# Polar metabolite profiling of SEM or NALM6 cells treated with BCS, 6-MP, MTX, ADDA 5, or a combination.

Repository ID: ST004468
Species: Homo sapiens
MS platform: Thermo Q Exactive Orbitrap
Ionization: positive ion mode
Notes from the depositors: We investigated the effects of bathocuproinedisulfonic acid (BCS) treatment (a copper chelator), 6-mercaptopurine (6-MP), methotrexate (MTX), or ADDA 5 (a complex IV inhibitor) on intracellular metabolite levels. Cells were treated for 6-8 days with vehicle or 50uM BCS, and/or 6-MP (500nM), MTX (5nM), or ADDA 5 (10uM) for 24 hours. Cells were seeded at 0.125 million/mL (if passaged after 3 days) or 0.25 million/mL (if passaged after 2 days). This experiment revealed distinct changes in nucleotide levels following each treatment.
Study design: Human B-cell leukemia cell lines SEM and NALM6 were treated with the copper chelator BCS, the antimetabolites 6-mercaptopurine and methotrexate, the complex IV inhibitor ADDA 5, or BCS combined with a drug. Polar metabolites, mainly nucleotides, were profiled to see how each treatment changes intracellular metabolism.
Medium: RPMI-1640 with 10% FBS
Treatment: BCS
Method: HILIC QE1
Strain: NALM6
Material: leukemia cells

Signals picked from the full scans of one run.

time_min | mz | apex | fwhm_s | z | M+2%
4.46 | 156.011 | 5.3e5 | 8 | - | -
4.46 | 184.006 | 5.0e5 | 38 | - | -
4.46 | 122.060 | 4.3e5 | 16 | - | -
4.46 | 382.999 | 4.2e5 | 13 | - | -
4.46 | 153.042 | 3.0e5 | 11 | - | -
4.46 | 241.064 | 2.9e5 | 52 | - | -
4.46 | 413.021 | 2.8e5 | 88 | - | -
4.46 | 398.011 | 2.7e5 | 13 | - | -
4.46 | 202.094 | 2.5e5 | 22 | - | -
4.46 | 346.978 | 2.5e5 | 41 | - | -
4.46 | 610.983 | 2.2e5 | 11 | - | -
4.46 | 304.051 | 2.1e5 | 51 | - | -
4.46 | 429.016 | 2.0e5 | 25 | - | -
4.46 | 140.016 | 1.9e5 | 22 | - | -
4.46 | 352.017 | 1.9e5 | 78 | - | -
4.46 | 200.001 | 1.9e5 | 68 | - | -
4.46 | 348.994 | 1.8e5 | 11 | - | -
4.46 | 366.985 | 1.7e5 | 21 | - | -
4.46 | 430.000 | 1.7e5 | 56 | - | -
4.46 | 212.072 | 1.6e5 | 11 | - | -
4.46 | 132.096 | 1.6e5 | 19 | - | -
4.46 | 202.016 | 1.5e5 | 19 | - | -
4.46 | 320.999 | 1.4e5 | 8 | - | -
4.46 | 442.037 | 1.3e5 | 52 | - | -
4.46 | 132.106 | 1.2e5 | 16 | - | -
4.46 | 407.000 | 1.1e5 | 17 | - | -
4.46 | 830.901 | 9.3e4 | 14 | - | -
4.46 | 164.143 | 8.0e4 | 19 | - | -
4.46 | 304.102 | 7.7e4 | 17 | - | -
4.48 | 163.097 | 3.4e5 | 14 | - | -
4.48 | 139.074 | 2.5e5 | 25 | - | -
4.48 | 85.076 | 2.1e5 | 10 | - | -
4.48 | 140.070 | 1.1e5 | 51 | - | -
4.48 | 196.006 | 9.0e4 | 29 | - | -
4.48 | 211.169 | 8.3e4 | 10 | - | -
4.51 | 148.087 | 1.5e5 | 19 | - | -
4.51 | 565.998 | 1.4e5 | 19 | - | -
4.53 | 612.999 | 3.4e5 | 30 | - | -
4.53 | 581.009 | 2.3e5 | 52 | - | -
4.53 | 628.993 | 1.3e5 | 44 | - | -
4.53 | 84.064 | 7.1e4 | 11 | - | -
4.56 | 379.976 | 5.7e5 | 29 | - | -
4.56 | 124.083 | 5.3e5 | 8 | - | -
4.56 | 266.088 | 4.0e5 | 21 | - | -
4.56 | 103.500 | 7.5e4 | 30 | - | -
4.59 | 414.028 | 1.8e5 | 25 | - | -
4.59 | 174.127 | 8.0e4 | 16 | - | -
4.59 | 150.074 | 7.9e4 | 11 | - | -
4.61 | 414.034 | 3.2e5 | 48 | - | -
4.61 | 146.980 | 3.2e5 | 30 | - | -
4.61 | 420.318 | 1.0e5 | 35 | - | -
4.61 | 301.089 | 9.0e4 | 35 | - | -
4.64 | 144.982 | 7.9e5 | 25 | - | -
4.67 | 413.983 | 4.4e5 | 57 | - | -
4.67 | 187.180 | 3.3e5 | 21 | - | -
4.69 | 345.086 | 5.1e5 | 6 | - | -
4.69 | 162.076 | 3.5e5 | 51 | - | -
4.69 | 323.087 | 3.2e5 | 11 | - | -
4.69 | 242.065 | 2.7e5 | 29 | - | -
4.69 | 238.082 | 2.5e5 | 27 | - | -
4.69 | 89.997 | 2.3e5 | 64 | - | -
4.69 | 438.028 | 1.3e5 | 6 | - | -
4.69 | 170.044 | 1.2e5 | 14 | - | -
4.69 | 254.065 | 1.2e5 | 13 | - | -
4.69 | 225.069 | 1.1e5 | 46 | - | -
4.72 | 301.048 | 7.2e5 | 19 | - | -
4.72 | 398.977 | 6.0e5 | 8 | - | -
4.72 | 385.069 | 5.1e5 | 35 | - | -
4.72 | 384.085 | 4.4e5 | 8 | - | -
4.72 | 341.097 | 4.0e5 | 8 | - | -
4.72 | 215.066 | 3.8e5 | 13 | - | -
4.72 | 227.066 | 3.8e5 | 18 | - | -
4.72 | 127.050 | 3.4e5 | 13 | - | -
4.72 | 272.087 | 3.3e5 | 57 | - | -
4.72 | 454.054 | 2.9e5 | 8 | - | -
4.72 | 332.097 | 2.8e5 | 10 | - | -
4.72 | 385.087 | 2.8e5 | 19 | - | -
4.72 | 522.080 | 2.7e5 | 6 | - | -
4.72 | 269.076 | 2.7e5 | 18 | - | -
4.72 | 348.064 | 2.7e5 | 13 | - | -
4.72 | 550.075 | 2.6e5 | 8 | - | -
4.72 | 335.015 | 2.4e5 | 16 | - | -
4.72 | 561.073 | 2.3e5 | 11 | - | -
4.72 | 132.107 | 2.2e5 | 11 | - | -
4.72 | 356.108 | 2.1e5 | 14 | - | -
4.72 | 199.983 | 2.1e5 | 42 | - | -
4.72 | 167.045 | 2.0e5 | 54 | - | -
4.72 | 591.084 | 1.8e5 | 10 | - | -
4.72 | 196.071 | 1.7e5 | 11 | - | -
4.72 | 305.097 | 1.3e5 | 42 | - | -
4.72 | 197.055 | 1.1e5 | 8 | - | -
4.72 | 357.092 | 1.0e5 | 19 | - | -
4.75 | 179.092 | 6.6e5 | 18 | - | -
4.75 | 358.124 | 6.6e5 | 22 | - | -
4.75 | 188.055 | 6.0e5 | 19 | - | -
4.75 | 72.068 | 4.4e5 | 16 | - | -
4.75 | 229.081 | 4.1e5 | 35 | - | -
4.75 | 217.097 | 3.8e5 | 18 | - | -
4.75 | 319.020 | 3.7e5 | 72 | - | -
4.75 | 233.113 | 3.4e5 | 16 | - | -
